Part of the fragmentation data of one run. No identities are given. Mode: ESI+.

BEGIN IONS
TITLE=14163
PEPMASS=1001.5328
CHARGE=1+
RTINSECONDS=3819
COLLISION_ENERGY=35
875.925 83
896.525 100
END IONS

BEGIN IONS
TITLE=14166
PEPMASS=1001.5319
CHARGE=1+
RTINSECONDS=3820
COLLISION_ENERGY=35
514.422 68
613.399 41
727.509 58
770.902 45
806.577 34
843.070 32
897.032 56
908.406 48
913.112 81
983.593 100
END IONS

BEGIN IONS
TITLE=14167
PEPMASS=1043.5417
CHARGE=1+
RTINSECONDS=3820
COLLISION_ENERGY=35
360.084 17
409.157 24
483.047 26
635.629 20
712.644 16
800.530 26
914.559 100
923.559 20
1027.110 15
1031.840 31
END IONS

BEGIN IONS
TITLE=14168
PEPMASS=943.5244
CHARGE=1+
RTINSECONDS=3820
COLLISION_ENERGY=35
438.814 46
532.591 61
577.662 50
583.622 55
615.467 100
633.680 67
799.621 41
813.408 79
814.380 61
928.832 39
END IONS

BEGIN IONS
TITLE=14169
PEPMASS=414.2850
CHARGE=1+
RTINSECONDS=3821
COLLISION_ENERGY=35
259.285 2
295.032 2
310.229 2
326.291 6
328.313 2
338.243 2
360.276 8
378.270 67
379.925 2
396.350 100
END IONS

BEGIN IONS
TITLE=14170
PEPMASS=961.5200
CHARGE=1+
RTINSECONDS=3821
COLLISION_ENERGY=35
801.444 54
812.534 45
830.306 31
848.774 35
858.527 39
887.442 25
904.396 29
908.636 24
925.508 24
943.191 100
END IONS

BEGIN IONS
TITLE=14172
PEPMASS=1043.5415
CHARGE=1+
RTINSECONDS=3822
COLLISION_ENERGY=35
624.231 18
713.700 50
784.016 28
800.038 22
801.226 77
914.564 100
946.331 50
977.986 34
1021.772 37
1027.173 22
END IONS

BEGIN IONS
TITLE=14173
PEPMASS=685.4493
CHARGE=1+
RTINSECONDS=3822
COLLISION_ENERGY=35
328.150 10
395.340 15
423.193 22
441.364 100
455.121 13
459.301 12
508.222 17
536.279 25
554.343 43
667.391 24
END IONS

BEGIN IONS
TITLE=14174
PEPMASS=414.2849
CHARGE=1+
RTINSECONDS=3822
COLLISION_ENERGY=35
259.177 3
310.285 2
326.202 6
328.230 2
360.359 8
378.355 56
396.354 100
END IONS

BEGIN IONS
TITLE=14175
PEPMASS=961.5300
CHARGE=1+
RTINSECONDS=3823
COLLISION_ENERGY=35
393.957 100
445.450 74
549.123 68
621.549 50
631.413 43
723.646 58
798.593 81
814.024 62
819.785 92
855.432 62
END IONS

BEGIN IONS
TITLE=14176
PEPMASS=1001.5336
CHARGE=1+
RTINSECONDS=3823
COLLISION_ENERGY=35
497.465 70
695.777 100
858.683 47
864.547 22
933.964 54
END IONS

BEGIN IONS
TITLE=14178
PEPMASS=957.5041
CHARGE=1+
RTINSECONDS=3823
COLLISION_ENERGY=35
455.336 36
473.045 12
613.333 39
631.203 20
777.100 16
811.164 100
826.229 13
828.928 13
843.747 10
863.532 12
END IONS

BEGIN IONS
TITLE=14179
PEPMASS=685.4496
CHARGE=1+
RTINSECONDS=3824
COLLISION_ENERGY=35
227.059 10
342.185 10
395.206 20
423.067 25
441.320 100
455.253 10
508.201 20
536.455 16
554.442 37
667.516 32
END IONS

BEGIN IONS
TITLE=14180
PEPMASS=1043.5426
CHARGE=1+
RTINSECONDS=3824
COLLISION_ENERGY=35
745.442 18
755.665 20
783.421 28
801.058 100
801.972 22
884.344 22
913.426 67
914.731 37
915.636 28
1027.905 29
END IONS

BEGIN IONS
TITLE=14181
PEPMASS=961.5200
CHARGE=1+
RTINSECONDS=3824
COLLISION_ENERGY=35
810.644 34
812.715 51
820.284 52
846.347 59
851.216 33
868.151 46
879.740 37
887.796 100
888.600 50
909.096 60
END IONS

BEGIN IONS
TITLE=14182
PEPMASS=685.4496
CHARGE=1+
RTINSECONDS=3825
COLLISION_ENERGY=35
395.172 30
423.127 25
441.283 100
442.342 41
455.263 23
508.151 26
509.413 22
554.396 48
555.344 20
668.450 19
END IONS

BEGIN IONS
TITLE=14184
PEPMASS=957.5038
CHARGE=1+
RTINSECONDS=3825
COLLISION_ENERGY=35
549.185 53
742.352 38
784.200 48
786.301 53
826.654 100
840.934 92
866.414 78
871.561 91
937.644 44
941.772 33
END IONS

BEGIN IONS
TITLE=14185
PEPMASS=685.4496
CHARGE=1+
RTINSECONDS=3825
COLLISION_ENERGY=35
227.094 13
395.252 17
423.108 23
441.299 100
455.206 15
508.233 19
526.452 10
536.333 23
554.397 34
667.485 27
END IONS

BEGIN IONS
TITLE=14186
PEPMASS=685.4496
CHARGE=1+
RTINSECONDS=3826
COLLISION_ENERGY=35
395.216 19
423.099 26
441.277 100
442.292 24
508.155 19
509.247 15
536.266 22
554.276 51
555.301 17
667.419 27
END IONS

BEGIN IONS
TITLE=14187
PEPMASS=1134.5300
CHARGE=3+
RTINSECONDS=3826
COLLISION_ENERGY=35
1852.014 23
1898.188 73
1945.078 25
1950.018 19
1953.052 30
1974.658 100
1988.934 19
1990.039 30
1995.791 26
1999.514 41
END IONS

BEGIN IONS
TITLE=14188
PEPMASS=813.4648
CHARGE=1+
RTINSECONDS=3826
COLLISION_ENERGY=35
391.472 62
551.395 86
570.362 64
574.622 54
613.683 66
681.950 80
682.802 54
688.197 89
700.345 62
737.306 100
END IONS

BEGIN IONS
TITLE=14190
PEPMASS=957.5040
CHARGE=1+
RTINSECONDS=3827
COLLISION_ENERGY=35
437.292 9
455.330 31
613.345 58
631.098 44
811.140 100
826.366 14
827.109 13
865.221 8
939.918 9
940.537 13
END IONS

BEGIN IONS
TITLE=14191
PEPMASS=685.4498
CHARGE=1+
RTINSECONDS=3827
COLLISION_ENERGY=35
395.116 17
423.153 28
441.294 100
442.366 38
508.176 20
509.301 16
536.284 20
554.352 32
667.468 25
668.458 16
END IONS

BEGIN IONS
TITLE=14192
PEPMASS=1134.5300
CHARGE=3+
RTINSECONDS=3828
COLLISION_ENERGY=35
1919.473 17
1941.980 33
1949.313 100
1958.648 26
1964.295 24
1965.291 15
1981.845 34
1983.558 17
1985.212 23
1986.930 25
END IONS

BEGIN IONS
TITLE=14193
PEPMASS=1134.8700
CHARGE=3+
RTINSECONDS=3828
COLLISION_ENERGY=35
1843.841 19
1902.620 19
1905.837 36
1927.798 43
1938.396 32
1967.210 38
1970.120 100
1973.052 16
1980.506 15
1983.588 19
END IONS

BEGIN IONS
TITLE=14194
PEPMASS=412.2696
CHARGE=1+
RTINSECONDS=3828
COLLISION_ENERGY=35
257.238 2
272.169 3
283.981 4
302.208 3
324.284 12
358.295 3
366.117 2
376.399 69
394.313 100
395.305 3
END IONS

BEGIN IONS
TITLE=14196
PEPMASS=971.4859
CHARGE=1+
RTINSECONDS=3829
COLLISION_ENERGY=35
607.363 55
635.262 100
735.121 57
809.632 57
896.390 48
897.390 67
904.259 52
932.449 61
952.640 62
954.082 58
END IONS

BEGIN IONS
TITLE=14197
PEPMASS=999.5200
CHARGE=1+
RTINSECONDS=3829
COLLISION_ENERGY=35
349.931 16
550.823 19
683.470 10
691.356 100
818.479 11
884.543 18
885.736 18
888.455 21
909.132 37
991.020 29
END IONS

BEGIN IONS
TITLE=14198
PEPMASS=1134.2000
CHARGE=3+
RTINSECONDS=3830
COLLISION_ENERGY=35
1902.628 26
1921.912 18
1926.028 54
1927.949 16
1966.297 23
1967.035 19
1972.137 100
1983.447 17
1987.654 81
1996.766 51
END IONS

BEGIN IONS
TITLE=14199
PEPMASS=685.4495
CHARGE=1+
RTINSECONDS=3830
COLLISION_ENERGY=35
395.146 28
441.224 59
442.281 100
443.350 22
509.329 24
537.280 24
555.335 46
556.342 20
668.453 53
669.413 25
END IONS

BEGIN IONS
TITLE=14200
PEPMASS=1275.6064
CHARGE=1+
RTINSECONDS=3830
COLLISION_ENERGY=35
360.391 64
516.941 86
665.545 100
711.005 47
751.177 50
843.420 33
1162.636 39
1229.753 41
1256.927 84
END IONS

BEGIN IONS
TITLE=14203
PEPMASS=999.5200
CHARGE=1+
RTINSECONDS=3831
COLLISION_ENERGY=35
741.096 48
771.520 81
836.972 44
852.753 52
853.853 100
867.695 64
892.925 83
896.339 92
948.710 46
953.478 61
END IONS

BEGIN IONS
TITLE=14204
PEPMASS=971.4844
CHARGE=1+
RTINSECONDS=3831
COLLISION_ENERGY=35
594.617 41
622.477 57
693.283 88
820.967 48
822.386 89
839.579 47
854.823 41
869.275 100
915.157 62
933.271 64
END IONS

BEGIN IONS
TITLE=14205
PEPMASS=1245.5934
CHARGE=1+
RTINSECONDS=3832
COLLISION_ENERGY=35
881.967 67
892.095 40
899.681 85
980.744 100
984.341 53
994.145 53
1113.536 72
1223.569 67
1224.603 69
1228.056 72
END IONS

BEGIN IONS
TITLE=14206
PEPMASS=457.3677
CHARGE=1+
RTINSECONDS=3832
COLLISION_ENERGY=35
225.041 10
253.171 21
287.121 9
298.139 15
326.077 11
339.138 10
421.329 74
428.357 18
438.833 59
439.472 100
END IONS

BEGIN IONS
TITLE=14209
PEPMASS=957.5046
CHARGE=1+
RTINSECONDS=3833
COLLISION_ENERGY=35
440.815 37
457.396 42
599.221 100
617.149 49
632.954 25
723.528 27
797.284 38
831.334 27
908.391 29
941.448 68
END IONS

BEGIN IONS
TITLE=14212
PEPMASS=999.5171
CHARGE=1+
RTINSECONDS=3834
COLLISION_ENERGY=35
539.231 22
629.223 18
705.413 16
720.759 49
733.440 29
863.115 23
868.271 37
883.392 25
886.771 73
963.667 100
END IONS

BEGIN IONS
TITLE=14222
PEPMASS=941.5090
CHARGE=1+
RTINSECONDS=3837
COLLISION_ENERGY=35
304.888 59
440.459 37
688.952 100
720.310 34
728.640 47
762.736 87
796.381 39
857.824 42
868.210 32
887.705 48
END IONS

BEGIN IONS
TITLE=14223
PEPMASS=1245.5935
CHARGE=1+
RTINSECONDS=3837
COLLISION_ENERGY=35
964.237 100
966.829 95
1000.715 25
1095.569 14
1106.889 47
1126.741 34
1227.675 42
END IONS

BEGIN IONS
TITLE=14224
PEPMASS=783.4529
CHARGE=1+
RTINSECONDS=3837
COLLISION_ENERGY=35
480.430 53
512.557 23
593.693 36
636.294 41
651.924 28
664.456 50
717.477 100
736.492 32
753.740 55
765.608 62
END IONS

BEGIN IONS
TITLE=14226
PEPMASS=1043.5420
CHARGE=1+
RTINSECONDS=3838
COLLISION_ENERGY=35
487.211 31
633.981 27
640.362 22
708.725 9
753.232 12
781.415 100
793.089 10
894.482 20
988.282 14
992.675 13
END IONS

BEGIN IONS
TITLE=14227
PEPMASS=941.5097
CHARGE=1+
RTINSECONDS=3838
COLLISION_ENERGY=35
607.066 42
664.534 28
780.565 27
792.470 40
828.559 26
898.871 19
909.945 16
923.674 64
925.337 100
930.778 29
END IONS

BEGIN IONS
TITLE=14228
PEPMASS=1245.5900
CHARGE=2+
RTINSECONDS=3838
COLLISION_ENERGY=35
1909.883 25
1936.000 27
1952.649 25
1960.095 92
1963.707 29
1964.523 100
1979.968 24
1981.020 18
1987.119 28
1998.495 91
END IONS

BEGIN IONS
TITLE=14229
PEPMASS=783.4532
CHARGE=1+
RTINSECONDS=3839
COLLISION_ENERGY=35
402.382 67
431.677 54
540.209 70
556.393 54
607.052 56
611.475 43
651.509 86
764.395 66
766.324 100
773.072 86
END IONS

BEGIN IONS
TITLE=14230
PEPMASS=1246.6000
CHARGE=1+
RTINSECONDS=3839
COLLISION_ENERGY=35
576.723 45
592.693 47
776.342 100
798.360 46
867.992 88
925.851 46
979.547 72
1066.126 91
1086.446 30
1095.057 94
END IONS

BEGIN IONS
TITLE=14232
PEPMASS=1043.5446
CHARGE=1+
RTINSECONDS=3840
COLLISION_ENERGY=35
610.027 23
623.543 27
634.257 35
668.140 36
736.288 50
781.332 82
799.356 18
912.595 34
929.828 13
955.012 100
END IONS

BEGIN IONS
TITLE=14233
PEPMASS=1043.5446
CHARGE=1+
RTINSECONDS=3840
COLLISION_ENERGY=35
514.216 31
556.748 18
613.748 21
622.771 44
673.966 100
782.433 67
806.496 31
851.793 49
879.627 35
1026.657 63
END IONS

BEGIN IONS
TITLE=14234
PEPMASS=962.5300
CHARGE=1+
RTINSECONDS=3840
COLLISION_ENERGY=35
424.120 24
425.500 24
442.241 30
537.463 57
620.235 64
798.357 26
800.250 84
831.306 31
900.088 28
948.553 100
END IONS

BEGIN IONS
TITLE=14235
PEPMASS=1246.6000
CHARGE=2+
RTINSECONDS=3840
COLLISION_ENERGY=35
1804.010 14
1912.132 16
1914.109 26
1935.661 41
1938.670 100
1942.903 13
1958.968 14
1980.631 15
1992.924 13
1999.596 45
END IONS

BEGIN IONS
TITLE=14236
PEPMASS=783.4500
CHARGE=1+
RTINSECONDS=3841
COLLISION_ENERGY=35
457.548 65
492.911 41
553.015 56
599.638 75
618.420 30
652.495 43
670.670 33
674.294 23
703.915 42
765.525 100
END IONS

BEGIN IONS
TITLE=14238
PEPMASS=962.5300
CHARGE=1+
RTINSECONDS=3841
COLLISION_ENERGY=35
299.173 29
423.474 29
582.560 32
584.049 42
599.301 31
601.993 100
799.332 41
932.857 22
934.366 55
944.375 49
END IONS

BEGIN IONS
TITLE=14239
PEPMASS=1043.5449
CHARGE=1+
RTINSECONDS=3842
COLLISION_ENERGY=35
623.252 39
781.506 39
855.802 100
1036.115 24
END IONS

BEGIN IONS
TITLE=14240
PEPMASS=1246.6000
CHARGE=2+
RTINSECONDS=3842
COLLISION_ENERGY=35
1909.959 15
1937.715 33
1943.252 63
1959.318 22
1961.120 100
1968.802 26
1978.726 19
1983.195 33
1983.995 23
1992.955 24
END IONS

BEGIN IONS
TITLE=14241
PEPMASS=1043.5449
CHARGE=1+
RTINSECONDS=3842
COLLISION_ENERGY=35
781.680 59
925.961 31
947.653 24
1026.451 100
END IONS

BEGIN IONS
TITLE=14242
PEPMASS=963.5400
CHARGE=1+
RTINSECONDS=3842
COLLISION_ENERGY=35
330.856 64
442.216 35
445.318 31
507.274 35
523.127 41
601.264 26
602.356 59
655.541 100
801.176 40
898.252 40
END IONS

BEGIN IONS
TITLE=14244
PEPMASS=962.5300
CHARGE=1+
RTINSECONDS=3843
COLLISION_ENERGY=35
473.799 23
511.927 39
630.650 11
766.374 34
861.181 100
END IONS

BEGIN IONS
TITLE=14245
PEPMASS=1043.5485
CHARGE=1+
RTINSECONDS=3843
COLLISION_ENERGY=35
400.222 34
574.797 44
614.643 71
640.329 39
754.293 40
781.412 100
817.010 69
842.861 74
868.078 37
925.516 59
END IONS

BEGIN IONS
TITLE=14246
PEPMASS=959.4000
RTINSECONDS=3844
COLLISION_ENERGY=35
347.417 16
423.288 30
480.852 35
599.294 34
632.435 23
746.469 53
797.596 88
812.297 22
842.827 49
880.285 100
END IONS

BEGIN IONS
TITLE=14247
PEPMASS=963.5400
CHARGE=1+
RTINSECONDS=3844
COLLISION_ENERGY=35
415.243 53
507.248 79
601.057 73
618.359 66
620.809 100
693.070 64
751.127 99
875.707 55
889.307 88
939.088 66
END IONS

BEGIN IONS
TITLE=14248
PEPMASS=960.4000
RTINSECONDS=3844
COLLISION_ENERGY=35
405.362 6
423.327 36
440.806 4
441.411 42
581.435 20
599.306 100
616.486 6
617.208 45
635.072 11
797.132 33
END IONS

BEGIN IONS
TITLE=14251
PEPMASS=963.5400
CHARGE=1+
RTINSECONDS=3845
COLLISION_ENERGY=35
473.519 47
537.188 44
551.458 60
599.079 53
602.169 51
620.218 28
692.707 28
817.081 79
889.012 100
900.861 33
END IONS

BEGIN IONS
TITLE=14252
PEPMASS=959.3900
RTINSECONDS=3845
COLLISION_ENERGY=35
365.002 46
655.979 95
816.776 39
833.697 65
909.199 100
END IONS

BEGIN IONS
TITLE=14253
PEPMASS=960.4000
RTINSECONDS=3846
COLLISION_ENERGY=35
405.391 5
423.378 30
441.328 41
458.798 3
501.045 3
581.378 19
599.288 100
617.013 43
635.023 9
797.185 29
END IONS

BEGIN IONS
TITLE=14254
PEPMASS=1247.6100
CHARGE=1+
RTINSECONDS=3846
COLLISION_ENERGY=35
787.317 39
997.338 60
1015.629 100
END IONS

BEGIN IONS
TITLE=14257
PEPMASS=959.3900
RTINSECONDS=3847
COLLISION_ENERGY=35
441.520 31
549.116 12
580.928 18
593.454 9
599.390 100
630.667 22
758.128 34
882.033 40
897.351 25
941.501 16
END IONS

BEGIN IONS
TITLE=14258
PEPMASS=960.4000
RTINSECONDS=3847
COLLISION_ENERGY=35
405.346 4
423.363 28
441.302 42
500.920 4
581.393 18
599.324 100
616.471 6
617.099 35
635.129 10
797.269 26
END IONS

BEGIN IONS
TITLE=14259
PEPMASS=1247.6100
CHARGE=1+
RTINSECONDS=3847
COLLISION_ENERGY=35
827.612 70
998.335 100
1002.630 76
1038.423 34
1081.839 57
1088.687 95
1131.801 45
1148.024 99
1203.874 76
1211.715 38
END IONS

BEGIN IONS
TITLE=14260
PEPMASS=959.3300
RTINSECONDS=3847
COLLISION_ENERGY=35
441.724 59
479.388 67
553.946 15
711.359 63
821.557 54
841.828 88
902.227 100
941.693 31
END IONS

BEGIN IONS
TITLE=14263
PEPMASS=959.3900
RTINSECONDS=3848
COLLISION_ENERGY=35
320.764 16
441.483 28
551.370 33
599.344 100
621.111 15
740.014 24
772.549 9
797.084 19
823.828 10
909.920 29
END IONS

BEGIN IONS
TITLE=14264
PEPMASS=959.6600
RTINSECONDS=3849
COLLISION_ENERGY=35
405.461 5
423.379 34
441.291 48
458.727 3
581.427 19
599.293 100
616.425 7
617.225 33
634.945 10
797.190 27
END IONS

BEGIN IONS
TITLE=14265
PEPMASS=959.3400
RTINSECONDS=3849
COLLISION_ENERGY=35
503.469 19
564.767 78
599.236 95
672.540 53
823.035 100
842.755 25
915.567 25
942.677 37
END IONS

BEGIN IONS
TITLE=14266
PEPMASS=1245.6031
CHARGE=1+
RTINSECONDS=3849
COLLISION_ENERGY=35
400.320 55
482.988 45
519.021 58
596.394 47
605.907 47
707.794 69
832.621 100
845.184 85
1228.830 42
1230.678 55
END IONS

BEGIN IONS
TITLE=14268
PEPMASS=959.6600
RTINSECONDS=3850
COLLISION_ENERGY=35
405.416 4
423.400 29
441.369 43
500.816 4
581.359 18
599.280 100
616.431 7
617.119 33
634.986 10
797.216 24
END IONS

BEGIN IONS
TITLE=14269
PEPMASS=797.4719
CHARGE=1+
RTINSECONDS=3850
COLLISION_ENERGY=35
423.358 65
441.336 69
453.151 20
459.077 24
563.983 19
581.234 45
599.465 100
617.189 32
617.817 25
623.401 21
END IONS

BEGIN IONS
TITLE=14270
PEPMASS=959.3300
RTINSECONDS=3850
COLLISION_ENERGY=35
396.268 46
588.621 22
590.406 43
768.495 22
794.166 32
837.297 42
842.486 48
898.703 76
940.672 31
941.832 100
END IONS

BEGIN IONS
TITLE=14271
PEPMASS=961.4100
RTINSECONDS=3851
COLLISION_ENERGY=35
423.403 22
424.470 19
441.415 30
442.376 29
582.414 17
599.316 43
600.411 100
618.012 37
797.232 14
798.288 43
END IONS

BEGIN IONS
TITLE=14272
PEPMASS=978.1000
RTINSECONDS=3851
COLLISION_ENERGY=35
665.357 84
733.469 100
756.680 34
828.485 37
846.072 20
927.074 34
933.298 52
END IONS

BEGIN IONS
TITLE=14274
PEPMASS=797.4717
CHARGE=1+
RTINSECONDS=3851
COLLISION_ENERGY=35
215.230 49
292.174 31
351.415 60
423.241 100
432.098 32
538.694 34
599.380 64
617.150 39
738.107 66
753.043 96
END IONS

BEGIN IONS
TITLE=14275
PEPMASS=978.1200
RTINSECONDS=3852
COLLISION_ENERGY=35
770.837 39
809.000 41
812.318 32
816.796 45
818.636 60
846.109 100
926.080 34
958.733 32
959.470 45
960.386 48
END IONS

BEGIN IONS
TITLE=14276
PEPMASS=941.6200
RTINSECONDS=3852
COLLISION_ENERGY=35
439.293 50
471.405 100
859.660 75
END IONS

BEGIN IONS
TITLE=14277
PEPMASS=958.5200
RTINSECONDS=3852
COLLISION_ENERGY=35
374.133 47
406.071 88
479.352 100
483.492 43
570.254 56
788.476 34
924.571 19
END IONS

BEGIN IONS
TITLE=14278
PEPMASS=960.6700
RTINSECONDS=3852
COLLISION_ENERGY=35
405.346 4
423.428 30
441.321 42
458.884 3
500.973 3
581.346 19
599.288 100
616.994 46
634.980 9
797.227 32
END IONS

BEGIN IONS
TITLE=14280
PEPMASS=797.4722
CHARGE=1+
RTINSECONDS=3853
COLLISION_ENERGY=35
210.162 67
555.349 51
581.424 100
606.357 70
END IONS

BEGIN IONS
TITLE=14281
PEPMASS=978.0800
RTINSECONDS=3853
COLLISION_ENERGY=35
272.909 47
603.404 28
781.897 57
805.736 22
846.311 38
853.761 51
871.615 24
946.810 54
958.379 100
959.654 53
END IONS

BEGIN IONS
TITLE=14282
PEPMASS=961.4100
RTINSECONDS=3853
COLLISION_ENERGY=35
423.303 26
424.312 39
441.381 42
442.419 58
582.463 15
599.544 56
600.354 100
617.014 28
618.122 84
798.298 68
END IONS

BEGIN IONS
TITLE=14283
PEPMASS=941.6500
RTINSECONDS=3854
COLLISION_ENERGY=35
271.329 31
324.816 35
581.242 100
581.891 34
611.275 44
699.355 36
747.259 70
776.602 31
779.281 46
872.901 29
END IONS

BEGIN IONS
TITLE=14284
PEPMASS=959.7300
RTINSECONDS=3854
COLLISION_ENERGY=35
405.350 6
423.336 28
441.269 43
459.030 3
500.891 3
581.344 15
599.296 100
617.033 41
635.087 9
797.138 25
END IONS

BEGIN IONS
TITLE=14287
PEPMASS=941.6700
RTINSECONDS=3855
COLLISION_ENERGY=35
405.478 10
423.229 50
456.833 17
581.432 27
597.722 9
599.338 100
705.213 27
862.838 40
909.471 23
927.881 14
END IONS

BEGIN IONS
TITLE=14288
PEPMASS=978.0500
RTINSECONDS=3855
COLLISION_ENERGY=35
487.470 27
665.606 34
699.289 45
773.160 36
803.314 32
812.741 29
818.240 36
846.198 100
931.401 36
959.368 77
END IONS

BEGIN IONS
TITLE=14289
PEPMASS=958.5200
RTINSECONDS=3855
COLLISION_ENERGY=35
373.749 22
785.816 63
798.496 100
920.225 58
940.721 30
END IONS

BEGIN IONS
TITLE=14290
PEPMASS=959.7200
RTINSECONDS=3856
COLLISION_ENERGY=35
405.293 4
423.322 28
440.748 4
441.421 35
581.442 17
599.338 100
617.155 32
620.972 3
635.045 8
797.177 25
END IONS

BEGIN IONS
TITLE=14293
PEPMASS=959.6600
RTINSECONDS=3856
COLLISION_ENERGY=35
405.280 7
423.338 28
441.370 44
458.835 5
581.430 15
599.303 100
616.455 6
617.225 33
635.180 10
797.335 21
END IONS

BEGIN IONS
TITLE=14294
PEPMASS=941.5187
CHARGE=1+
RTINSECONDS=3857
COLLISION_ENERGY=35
357.939 15
427.375 43
456.488 22
581.278 41
725.671 47
760.482 30
779.124 30
878.152 100
923.669 24
924.608 15
END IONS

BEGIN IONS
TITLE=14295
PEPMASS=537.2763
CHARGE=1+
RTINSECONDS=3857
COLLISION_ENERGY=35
156.187 16
257.155 6
285.103 6
303.215 85
313.230 31
331.129 100
354.144 5
370.227 6
388.257 84
519.370 13
END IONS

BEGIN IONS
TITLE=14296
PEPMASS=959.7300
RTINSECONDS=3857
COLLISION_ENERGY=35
405.392 5
423.352 29
441.340 42
458.750 3
500.859 3
581.452 20
599.283 100
617.048 40
634.899 10
797.158 29
END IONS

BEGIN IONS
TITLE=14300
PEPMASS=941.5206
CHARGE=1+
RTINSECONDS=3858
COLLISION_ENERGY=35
640.287 98
890.112 50
922.789 100
END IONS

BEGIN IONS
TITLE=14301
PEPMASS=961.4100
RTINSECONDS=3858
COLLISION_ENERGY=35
423.497 15
424.447 21
441.342 23
442.348 38
582.361 29
599.495 55
600.392 100
618.131 46
636.100 16
798.216 27
END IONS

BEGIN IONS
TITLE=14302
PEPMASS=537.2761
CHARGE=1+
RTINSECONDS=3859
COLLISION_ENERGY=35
156.095 18
257.305 6
303.154 73
313.196 18
331.142 100
354.212 12
370.375 6
388.268 78
491.416 7
519.317 16
END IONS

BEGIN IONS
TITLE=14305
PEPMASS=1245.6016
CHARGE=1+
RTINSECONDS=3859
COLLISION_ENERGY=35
420.162 25
604.164 96
995.656 40
1052.954 32
1071.665 77
1079.776 71
1112.733 100
1113.550 32
1138.742 66
1212.103 75
END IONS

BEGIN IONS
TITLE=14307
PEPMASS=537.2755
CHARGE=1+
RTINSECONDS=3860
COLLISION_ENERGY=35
156.062 11
257.316 5
285.257 6
303.116 67
313.211 24
331.092 100
354.218 10
370.178 3
388.290 66
519.502 15
END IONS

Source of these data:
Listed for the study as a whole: food metagenome, blank sample
Acquired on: LTQ-FT (Thermo Fisher Scientific)
This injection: organism: food metagenome; food: Natto
Project: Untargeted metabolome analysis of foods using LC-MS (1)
